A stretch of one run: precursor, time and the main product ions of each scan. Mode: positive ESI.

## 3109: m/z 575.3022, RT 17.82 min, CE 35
{"peak_list": [[217.0046, 9], [227.0422, 5], [234.0677, 7], [313.2007, 6], [331.1498, 30], [332.1172, 7], [342.2765, 6], [349.1301, 50], [350.1273, 6], [425.1916, 9], [443.2261, 92], [444.2012, 25], [462.3802, 4], [539.2565, 5], [540.2621, 6], [557.3417, 100], [558.2940, 48], [559.3628, 7]]}

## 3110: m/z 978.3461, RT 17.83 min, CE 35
{"peak_list": [[456.4398, 23], [573.2482, 13], [618.2283, 18], [619.0120, 100], [628.7226, 22], [695.3893, 20], [791.7960, 15], [797.3430, 10], [798.1060, 19], [798.8273, 13], [810.9854, 12], [830.1303, 11], [832.3068, 15], [871.7588, 20], [903.6323, 29], [942.7955, 27], [959.7520, 12], [960.7032, 37]]}

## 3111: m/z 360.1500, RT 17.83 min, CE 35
{"peak_list": [[130.0226, 4], [148.0732, 7], [162.8482, 17], [180.9507, 5], [185.1954, 6], [213.1137, 100], [228.0534, 6], [306.1807, 9], [306.9318, 5], [307.8508, 5], [324.1329, 20], [324.9861, 89], [331.4125, 6], [341.3642, 11], [343.2000, 36], [350.2924, 4], [351.2912, 8], [354.2129, 16]]}

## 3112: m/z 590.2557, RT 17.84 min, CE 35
{"peak_list": [[213.1197, 6], [225.0710, 6], [242.1516, 6], [258.1295, 25], [276.0501, 33], [298.1751, 6], [315.1707, 40], [427.1174, 10], [442.1171, 5], [444.1527, 100], [508.7500, 5], [554.5184, 5], [555.4865, 13], [556.1958, 12], [571.4427, 37], [572.3317, 30], [573.3923, 34], [581.7067, 7]]}

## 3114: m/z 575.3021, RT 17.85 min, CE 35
{"peak_list": [[217.0573, 7], [227.1574, 5], [234.1628, 4], [313.1204, 7], [330.0771, 7], [331.1391, 28], [342.1768, 8], [349.2558, 34], [415.2250, 3], [425.1990, 10], [443.2510, 83], [539.2674, 5], [540.2996, 4], [557.2972, 100], [558.2648, 20]]}

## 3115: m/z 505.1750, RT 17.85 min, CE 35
{"peak_list": [[163.0015, 17], [225.2639, 22], [243.0794, 28], [244.2520, 8], [245.2798, 9], [261.2265, 13], [302.1645, 16], [321.1631, 16], [325.0289, 55], [330.1617, 13], [430.4011, 13], [441.5340, 10], [469.2725, 35], [482.4704, 10], [486.3421, 100], [487.2765, 86], [488.1773, 21], [496.5115, 10]]}

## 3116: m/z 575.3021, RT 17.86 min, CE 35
{"peak_list": [[217.0760, 9], [226.9507, 8], [234.0877, 6], [313.0752, 10], [329.9943, 7], [331.1302, 35], [332.1437, 6], [342.4086, 10], [349.1873, 51], [350.2399, 6], [415.4323, 9], [425.1887, 7], [443.2220, 88], [444.3975, 29], [539.3922, 5], [557.3189, 100], [558.3171, 78], [559.3393, 12]]}

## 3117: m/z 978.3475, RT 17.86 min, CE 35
{"peak_list": [[555.2531, 11], [597.6522, 35], [619.0372, 29], [857.9868, 100]]}

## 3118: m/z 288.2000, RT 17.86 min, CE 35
{"peak_list": [[156.1035, 8], [157.0646, 10], [158.0579, 6], [175.1561, 59], [185.0965, 4], [213.0390, 100], [228.2166, 7], [229.2227, 17], [253.2448, 15], [270.2115, 32], [271.2002, 94], [278.9399, 8]]}

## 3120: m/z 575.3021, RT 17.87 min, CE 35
{"peak_list": [[217.0573, 5], [234.1127, 8], [312.1366, 4], [313.0930, 5], [330.0341, 4], [331.1865, 25], [342.2391, 8], [349.2106, 40], [425.1918, 9], [443.2507, 76], [462.2209, 4], [539.9461, 9], [557.3049, 100], [558.3215, 23]]}

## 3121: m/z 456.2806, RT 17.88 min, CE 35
{"peak_list": [[244.1204, 100]]}

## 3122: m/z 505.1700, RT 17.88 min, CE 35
{"peak_list": [[225.9001, 9], [243.1854, 9], [261.1525, 12], [263.1276, 7], [320.2585, 7], [334.3183, 12], [343.0389, 10], [357.1016, 10], [358.0661, 8], [387.1164, 10], [400.3113, 9], [442.3639, 7], [451.3308, 7], [469.1644, 22], [469.9129, 11], [486.3626, 39], [487.2616, 100], [488.3861, 17]]}

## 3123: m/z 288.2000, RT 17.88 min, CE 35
{"peak_list": [[156.0942, 10], [157.1394, 13], [158.1504, 5], [175.1552, 65], [185.1356, 5], [213.0401, 100], [228.1378, 4], [229.1619, 17], [253.2286, 19], [254.2159, 4], [270.3191, 46], [271.1959, 92], [279.3109, 8]]}

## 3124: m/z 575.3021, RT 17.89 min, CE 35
{"peak_list": [[217.0988, 11], [227.1180, 4], [234.0909, 6], [313.1547, 7], [330.0289, 4], [331.1215, 27], [332.2115, 4], [342.2689, 7], [349.1297, 50], [350.2144, 7], [425.2173, 13], [443.2254, 91], [444.2670, 24], [462.3998, 4], [540.3848, 5], [557.3081, 100], [558.3015, 48], [559.3463, 7]]}

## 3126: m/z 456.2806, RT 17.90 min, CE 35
{"peak_list": [[244.1075, 100]]}

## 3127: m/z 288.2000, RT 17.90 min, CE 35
{"peak_list": [[156.1382, 7], [157.0602, 9], [158.1590, 7], [175.1173, 48], [213.0099, 78], [228.0611, 5], [229.2602, 13], [253.2018, 13], [254.2743, 3], [270.1934, 31], [271.2474, 100], [278.9229, 6], [279.8150, 6]]}

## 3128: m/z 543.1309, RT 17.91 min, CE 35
{"peak_list": [[315.2042, 29], [324.1368, 22], [340.1683, 27], [342.2933, 35], [343.2967, 39], [358.3355, 82], [396.1456, 100], [413.2151, 18], [430.2665, 71], [434.2662, 21], [454.3896, 50], [498.4853, 26], [508.2493, 38], [523.6340, 18], [524.3954, 70], [525.3329, 82], [526.3909, 68], [533.4504, 34]]}

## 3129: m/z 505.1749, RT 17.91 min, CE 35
{"peak_list": [[226.1672, 9], [243.0777, 11], [244.0828, 8], [320.2673, 9], [324.7450, 12], [342.3779, 7], [357.1846, 18], [358.2413, 18], [382.1991, 9], [387.1940, 9], [400.0551, 18], [429.9064, 8], [468.2736, 15], [469.3477, 22], [486.3494, 100], [487.2766, 82], [488.1154, 10], [495.7365, 10]]}

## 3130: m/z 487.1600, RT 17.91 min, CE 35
{"peak_list": [[162.8233, 8], [244.1486, 20], [259.2028, 6], [260.2221, 7], [315.8623, 13], [317.1425, 11], [325.0022, 100], [341.7109, 11], [370.3291, 12], [371.1909, 10], [372.4066, 8], [389.3426, 6], [402.2455, 6], [434.4202, 10], [451.1354, 6], [469.3298, 15], [470.3457, 24], [471.6719, 9]]}

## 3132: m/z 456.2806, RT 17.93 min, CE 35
{"peak_list": [[244.0964, 100]]}

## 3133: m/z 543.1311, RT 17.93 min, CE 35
{"peak_list": [[298.2368, 19], [324.9846, 21], [333.2566, 20], [358.1395, 100], [372.1411, 17], [381.2571, 40], [395.9905, 23], [412.3309, 24], [434.6522, 21], [453.2781, 31], [454.3287, 29], [489.4949, 25], [498.3242, 21], [507.7832, 17], [524.0552, 17], [525.2868, 80], [526.3860, 48], [534.4023, 38]]}

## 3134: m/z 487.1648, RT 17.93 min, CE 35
{"peak_list": [[162.9731, 33], [244.1564, 40], [260.2848, 8], [267.9414, 9], [316.2628, 12], [325.0087, 100], [339.0980, 7], [341.2964, 11], [355.7781, 13], [371.1740, 12], [372.1470, 34], [415.1403, 8], [429.9408, 10], [451.2568, 7], [468.4247, 25], [469.3116, 71], [470.3919, 44], [478.3606, 15]]}

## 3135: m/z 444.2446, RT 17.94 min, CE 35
{"peak_list": [[203.1167, 46], [214.2156, 9], [224.9236, 4], [242.0727, 36], [244.0337, 3], [246.0916, 4], [409.2170, 5], [426.2791, 100], [427.3088, 47]]}

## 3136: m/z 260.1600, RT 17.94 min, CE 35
{"peak_list": [[129.0931, 5], [147.1143, 8], [242.1447, 100], [243.1804, 74]]}

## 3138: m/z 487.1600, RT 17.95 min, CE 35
{"peak_list": [[226.9615, 9], [243.2306, 8], [244.2039, 23], [317.0977, 10], [324.6635, 18], [341.2836, 11], [355.2130, 16], [359.3057, 9], [371.1885, 39], [371.9830, 8], [372.6757, 8], [374.2386, 8], [395.8162, 9], [408.4401, 9], [468.3647, 27], [469.2871, 100], [470.3191, 24], [478.9277, 19]]}

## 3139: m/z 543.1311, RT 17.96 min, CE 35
{"peak_list": [[211.1167, 20], [252.0253, 25], [315.0216, 23], [340.0806, 23], [358.2214, 99], [396.1478, 36], [413.2793, 27], [423.3309, 19], [430.1257, 55], [437.1290, 29], [454.3697, 73], [498.1483, 29], [507.1766, 20], [508.3860, 18], [524.3828, 63], [525.4144, 58], [526.3038, 100], [533.3354, 53]]}

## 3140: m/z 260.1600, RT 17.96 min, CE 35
{"peak_list": [[129.0437, 6], [147.0565, 4], [242.1547, 100], [243.0638, 89], [250.9850, 5]]}

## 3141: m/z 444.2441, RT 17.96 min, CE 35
{"peak_list": [[197.0592, 6], [203.1226, 70], [214.1868, 12], [223.9515, 4], [242.0998, 47], [246.1866, 4], [325.2185, 5], [326.3760, 4], [426.1768, 100], [427.2637, 62], [435.9195, 5]]}

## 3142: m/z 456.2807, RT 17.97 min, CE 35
{"peak_list": [[227.0560, 4], [244.1540, 100], [245.1864, 29], [439.1417, 6]]}

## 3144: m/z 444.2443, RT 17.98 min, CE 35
{"peak_list": [[203.1185, 71], [214.2156, 10], [224.0956, 4], [230.1050, 4], [242.0849, 38], [245.0943, 3], [426.2303, 100], [427.2958, 77], [435.1210, 5]]}

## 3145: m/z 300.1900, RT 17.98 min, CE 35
{"peak_list": [[183.0287, 11], [187.0576, 100], [211.0156, 74], [282.2101, 9], [291.3094, 3]]}

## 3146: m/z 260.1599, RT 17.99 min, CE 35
{"peak_list": [[129.1092, 6], [147.0217, 6], [242.1611, 100], [243.0688, 81], [251.2132, 5]]}

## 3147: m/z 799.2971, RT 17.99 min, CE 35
{"peak_list": [[295.1954, 100], [324.7554, 12], [326.1693, 6], [456.5344, 12], [474.2247, 21], [486.8163, 9], [488.1476, 17], [546.2720, 14], [571.1044, 6], [595.3004, 5], [632.0521, 6], [635.4027, 6], [636.5385, 17], [649.1311, 5], [666.9985, 6], [701.4787, 6], [737.1813, 7], [781.1296, 23]]}

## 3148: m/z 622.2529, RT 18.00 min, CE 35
{"peak_list": [[235.2754, 7], [242.9405, 12], [306.1805, 8], [325.0126, 100], [342.8386, 10], [345.2520, 8], [378.7154, 11], [386.4333, 12], [411.4691, 16], [457.1758, 9], [460.3950, 9], [469.3353, 10], [474.2744, 9], [486.7823, 58], [532.4214, 9], [599.5594, 16], [600.3154, 10], [603.2241, 22]]}

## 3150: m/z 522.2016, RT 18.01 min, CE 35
{"peak_list": [[294.0477, 13], [324.9547, 34], [325.9443, 12], [332.0650, 8], [343.7200, 25], [351.6747, 15], [352.3398, 10], [373.2011, 16], [374.1454, 11], [435.2736, 8], [447.2908, 9], [486.3917, 37], [487.1791, 23], [488.0226, 100], [504.5128, 56], [505.2622, 36], [505.9816, 95], [513.7589, 12]]}

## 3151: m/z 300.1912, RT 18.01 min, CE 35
{"peak_list": [[183.1292, 10], [187.1583, 100], [211.0777, 72], [282.2189, 6]]}

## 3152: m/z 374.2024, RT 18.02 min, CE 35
{"peak_list": [[225.2607, 3], [226.0254, 9], [243.0078, 44], [339.2961, 7], [340.1243, 8], [355.1823, 4], [356.2316, 90], [357.1606, 100], [365.2807, 9]]}

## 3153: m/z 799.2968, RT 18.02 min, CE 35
{"peak_list": [[295.1410, 100], [324.9987, 14], [444.4247, 5], [485.9762, 8], [486.6790, 9], [491.2375, 6], [496.3831, 4], [603.3040, 6], [626.7480, 8], [629.0649, 6], [683.3318, 7], [689.5696, 8], [701.2290, 4], [719.5031, 3], [751.0137, 7], [763.5836, 4], [780.4943, 15], [781.5214, 29]]}

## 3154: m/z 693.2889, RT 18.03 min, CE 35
{"peak_list": [[235.1245, 13], [327.2709, 43], [463.1113, 71], [499.0055, 15], [522.3668, 100], [544.8981, 19], [545.5314, 30], [574.4871, 45], [611.3401, 69], [675.4377, 16]]}

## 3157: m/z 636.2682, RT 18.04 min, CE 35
{"peak_list": [[241.1161, 3], [244.2182, 7], [245.1437, 6], [324.8391, 100], [340.6788, 4], [342.8750, 12], [349.2393, 4], [359.2224, 3], [486.8410, 61], [504.8455, 5], [516.3211, 4], [517.2801, 6], [600.3486, 3], [601.4474, 3], [617.4067, 6], [618.2092, 23]]}

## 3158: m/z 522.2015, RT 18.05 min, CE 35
{"peak_list": [[262.0328, 3], [325.0532, 4], [325.8448, 5], [342.0906, 4], [342.9095, 5], [343.9557, 3], [351.7800, 7], [375.9997, 6], [435.4040, 10], [452.1247, 7], [459.5034, 3], [469.4080, 4], [487.1848, 23], [487.9566, 100], [504.6087, 26], [505.4869, 67], [506.1877, 40], [514.1631, 16]]}

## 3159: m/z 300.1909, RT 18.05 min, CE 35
{"peak_list": [[182.9960, 9], [187.0502, 100], [211.0613, 74], [282.2035, 5], [291.7503, 4]]}

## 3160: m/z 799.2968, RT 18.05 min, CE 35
{"peak_list": [[295.0920, 100], [342.8269, 8], [416.9685, 5], [469.1738, 5], [481.2195, 4], [486.9896, 38], [506.0897, 14], [511.3144, 6], [553.4758, 4], [588.4975, 22], [677.1425, 14], [737.6635, 15], [739.4212, 6], [744.5399, 5]]}

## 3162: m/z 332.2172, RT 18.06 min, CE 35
{"peak_list": [[185.0794, 8], [213.0809, 100], [243.1450, 13], [314.1949, 70]]}

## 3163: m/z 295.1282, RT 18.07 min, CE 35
{"peak_list": [[119.9692, 86], [129.9939, 10], [147.9571, 100], [166.0550, 4], [249.0559, 15], [260.0460, 15], [277.0650, 94], [286.1607, 7], [286.7813, 4]]}

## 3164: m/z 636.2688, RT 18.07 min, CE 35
{"peak_list": [[245.1853, 8], [271.0407, 6], [324.8817, 100], [349.1180, 5], [358.2157, 3], [384.4255, 5], [486.3232, 8], [487.0148, 32], [504.6668, 9], [528.5727, 5], [618.2623, 25], [619.3433, 8]]}

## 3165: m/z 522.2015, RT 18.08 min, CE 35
{"peak_list": [[325.0018, 21], [325.9230, 21], [342.1260, 7], [342.8782, 6], [351.7568, 7], [373.1613, 14], [373.9177, 9], [394.0718, 6], [435.3323, 8], [436.2302, 7], [459.4555, 6], [486.1564, 13], [487.2918, 60], [487.9868, 100], [504.4781, 35], [505.2250, 46], [506.0195, 96], [514.1747, 19]]}

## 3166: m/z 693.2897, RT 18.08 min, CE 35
{"peak_list": [[219.0587, 46], [265.1481, 32], [325.0118, 45], [374.2806, 53], [440.1077, 37], [458.0673, 42], [487.0670, 47], [514.8265, 46], [546.1075, 48], [575.5252, 79], [581.4051, 48], [611.7722, 70], [631.7150, 34], [637.4692, 71], [655.5762, 52], [657.3879, 66], [674.4480, 91], [675.2269, 100]]}

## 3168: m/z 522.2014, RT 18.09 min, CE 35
{"peak_list": [[324.3502, 4], [324.9594, 30], [342.8554, 12], [373.1062, 5], [450.8446, 3], [485.8082, 14], [486.8648, 100], [503.3434, 5], [504.0609, 6], [504.7682, 87]]}

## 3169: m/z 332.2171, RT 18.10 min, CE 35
{"peak_list": [[185.0102, 9], [212.9981, 100], [243.0852, 16], [314.2238, 71], [322.8546, 4]]}

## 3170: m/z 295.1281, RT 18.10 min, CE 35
{"peak_list": [[119.9718, 80], [130.0801, 12], [147.9557, 100], [249.0563, 17], [260.0698, 17], [277.0868, 97], [278.2128, 4], [286.0572, 7]]}

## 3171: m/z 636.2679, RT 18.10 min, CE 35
{"peak_list": [[244.1663, 9], [270.9066, 5], [306.9593, 9], [325.1175, 100], [342.8913, 10], [474.2919, 4], [481.2392, 4], [486.7393, 36], [487.3401, 8], [489.6782, 4], [490.4690, 5], [517.2249, 4], [590.5045, 6], [600.3525, 8], [617.3768, 11], [618.3758, 25], [619.1700, 10], [620.1464, 4]]}

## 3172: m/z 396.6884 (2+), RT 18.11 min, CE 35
{"peak_list": [[235.0826, 7], [249.1419, 15], [267.2106, 7], [279.0720, 7], [288.3072, 9], [294.3078, 7], [296.8710, 10], [335.9852, 18], [353.1816, 7], [361.2253, 8], [375.0215, 18], [378.1452, 100], [379.2501, 25], [384.5665, 9], [387.0244, 20], [387.6547, 39], [388.3379, 23], [557.4420, 15]]}

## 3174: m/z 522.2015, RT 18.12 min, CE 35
{"peak_list": [[325.0250, 17], [342.4033, 5], [343.0196, 15], [486.8737, 99], [504.7936, 100], [513.0734, 4]]}

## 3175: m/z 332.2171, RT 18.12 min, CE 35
{"peak_list": [[185.0918, 9], [213.0063, 100], [243.1165, 15], [314.2328, 73]]}

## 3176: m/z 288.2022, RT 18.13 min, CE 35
{"peak_list": [[140.1247, 3], [156.0433, 9], [157.0245, 14], [158.0527, 8], [175.0704, 63], [176.1176, 16], [214.1837, 7], [228.1924, 6], [229.1453, 15], [230.1631, 7], [253.1799, 12], [254.1796, 13], [270.3080, 27], [271.2372, 100], [272.1834, 54], [279.9331, 4]]}

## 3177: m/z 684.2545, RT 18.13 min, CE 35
{"peak_list": [[392.1047, 10], [412.3362, 16], [440.0900, 10], [449.2979, 18], [451.3750, 38], [456.4902, 10], [469.8703, 18], [485.5057, 20], [486.9467, 100], [490.9689, 15], [510.2599, 17], [556.5321, 12], [639.2743, 24], [648.9295, 62], [665.4647, 18], [666.4895, 62], [667.1844, 40], [671.6505, 37]]}

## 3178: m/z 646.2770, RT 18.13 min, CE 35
{"peak_list": [[242.8909, 7], [293.9940, 7], [354.0880, 14], [371.0903, 7], [448.1890, 6], [455.3622, 12], [465.1094, 17], [466.3086, 26], [483.2994, 46], [500.3377, 100], [514.4707, 5], [518.3722, 14], [531.6044, 7], [568.9960, 8], [610.3284, 5], [611.3697, 13], [612.4211, 5], [629.0865, 42]]}

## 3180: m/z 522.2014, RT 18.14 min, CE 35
{"peak_list": [[324.9009, 36], [342.9038, 18], [373.0411, 5], [486.3299, 30], [487.0152, 100], [504.3400, 38], [504.9746, 62]]}

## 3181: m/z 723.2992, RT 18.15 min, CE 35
{"peak_list": [[219.1402, 100], [227.2753, 6], [313.7628, 6], [421.8792, 6], [505.2038, 9], [508.2693, 6], [549.6339, 8], [567.6732, 7], [583.8194, 8], [604.3047, 11], [606.7420, 6], [629.4850, 14], [642.4383, 6], [670.3017, 8], [687.3592, 6], [704.5043, 11], [705.4315, 25], [714.9402, 8]]}

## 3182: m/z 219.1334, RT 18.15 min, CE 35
{"peak_list": [[132.0562, 32], [173.0500, 62], [201.0316, 100]]}

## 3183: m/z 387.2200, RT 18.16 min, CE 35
{"peak_list": [[187.0522, 6], [203.0678, 100], [241.2870, 4], [254.1189, 10], [272.1675, 13], [341.3617, 3], [352.1261, 4], [369.1951, 29], [370.4264, 5], [378.1583, 10], [378.8943, 4]]}

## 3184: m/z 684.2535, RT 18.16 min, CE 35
{"peak_list": [[325.0642, 80], [466.0336, 42], [486.8560, 65], [504.8298, 100], [563.8754, 41], [565.0925, 32], [583.7486, 16], [586.4474, 11], [648.7230, 32], [665.5281, 17], [666.1347, 25], [666.7437, 72], [667.7498, 53], [675.0371, 83]]}

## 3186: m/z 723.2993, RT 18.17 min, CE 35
{"peak_list": [[219.1552, 100], [275.2642, 21], [325.3273, 21], [381.1916, 18], [449.0467, 38], [460.4331, 12], [463.2510, 12], [470.5753, 20], [537.1387, 12], [538.4224, 16], [553.3632, 11], [561.1293, 18], [614.8247, 33], [616.5288, 12], [689.8683, 20], [693.3348, 13], [704.3566, 27], [705.1390, 29]]}

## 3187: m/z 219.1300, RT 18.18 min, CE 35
{"peak_list": [[132.0067, 33], [173.0762, 70], [201.0371, 100]]}

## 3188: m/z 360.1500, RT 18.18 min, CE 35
{"peak_list": [[129.0424, 5], [148.0257, 5], [183.0443, 13], [185.0179, 10], [199.9864, 9], [212.9485, 100], [227.0842, 8], [228.0811, 12], [254.1277, 5], [272.1684, 18], [273.2356, 5], [306.9073, 5], [324.1780, 27], [324.9597, 80], [329.4043, 7], [341.2050, 24], [342.1886, 47], [342.9483, 50]]}

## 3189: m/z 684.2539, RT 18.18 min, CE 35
{"peak_list": [[324.8327, 35], [351.3454, 7], [359.9568, 7], [428.8062, 9], [431.7646, 13], [450.1616, 9], [462.4362, 10], [486.8449, 84], [502.9868, 14], [504.7856, 50], [511.2289, 10], [564.0436, 10], [594.1081, 10], [624.3695, 16], [648.8817, 93], [665.3015, 30], [666.4892, 100], [667.2790, 26]]}

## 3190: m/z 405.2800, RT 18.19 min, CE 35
{"peak_list": [[288.2248, 100], [387.2161, 19], [388.2510, 8]]}

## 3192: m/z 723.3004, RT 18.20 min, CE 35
{"peak_list": [[219.1974, 100], [428.4045, 9], [435.3480, 6], [455.1310, 5], [487.0624, 10], [522.3495, 4], [543.2896, 5], [552.7792, 8], [558.3426, 8], [559.2095, 7], [584.3475, 4], [585.1119, 6], [659.6159, 7], [670.4101, 4], [680.5497, 4], [687.0671, 4], [704.2956, 26], [705.5128, 32]]}

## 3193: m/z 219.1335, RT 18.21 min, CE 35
{"peak_list": [[132.0456, 36], [173.0401, 66], [201.0131, 100]]}

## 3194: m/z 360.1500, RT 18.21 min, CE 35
{"peak_list": [[147.8290, 3], [162.9048, 9], [183.0576, 5], [185.0957, 6], [200.1085, 5], [212.9628, 56], [260.8482, 4], [272.2655, 4], [274.3252, 5], [306.1352, 3], [315.6761, 4], [324.8321, 100], [337.9871, 3], [341.2525, 7], [342.1813, 21], [342.9737, 52], [350.2872, 8]]}

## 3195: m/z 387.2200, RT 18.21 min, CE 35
{"peak_list": [[187.1837, 7], [203.1555, 100], [254.1847, 5], [272.1408, 9], [369.0558, 15], [378.3951, 4], [379.0314, 3]]}

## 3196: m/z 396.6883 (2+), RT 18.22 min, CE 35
{"peak_list": [[129.1532, 25], [234.1490, 26], [249.0781, 100], [260.5677, 25], [266.2411, 36], [305.4527, 46], [312.3293, 25], [314.3874, 38], [335.9191, 22], [378.2315, 66], [379.2336, 73], [381.2187, 87], [386.0689, 26], [387.8592, 85], [408.8696, 22], [428.0576, 51], [505.2495, 24], [517.2646, 20]]}

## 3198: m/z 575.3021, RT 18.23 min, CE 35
{"peak_list": [[217.0123, 3], [226.9993, 8], [234.1181, 6], [313.2092, 8], [331.2187, 24], [342.2807, 9], [349.2242, 42], [415.3187, 4], [425.3276, 20], [443.2174, 100], [462.3088, 6], [539.2955, 7], [540.3809, 6], [556.7376, 9], [557.3651, 90], [558.2899, 20]]}

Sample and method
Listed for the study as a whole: food metagenome, blank sample
Mass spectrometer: LTQ-FT (Thermo Fisher Scientific)
Sample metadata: food: Natto; organism: food metagenome
Data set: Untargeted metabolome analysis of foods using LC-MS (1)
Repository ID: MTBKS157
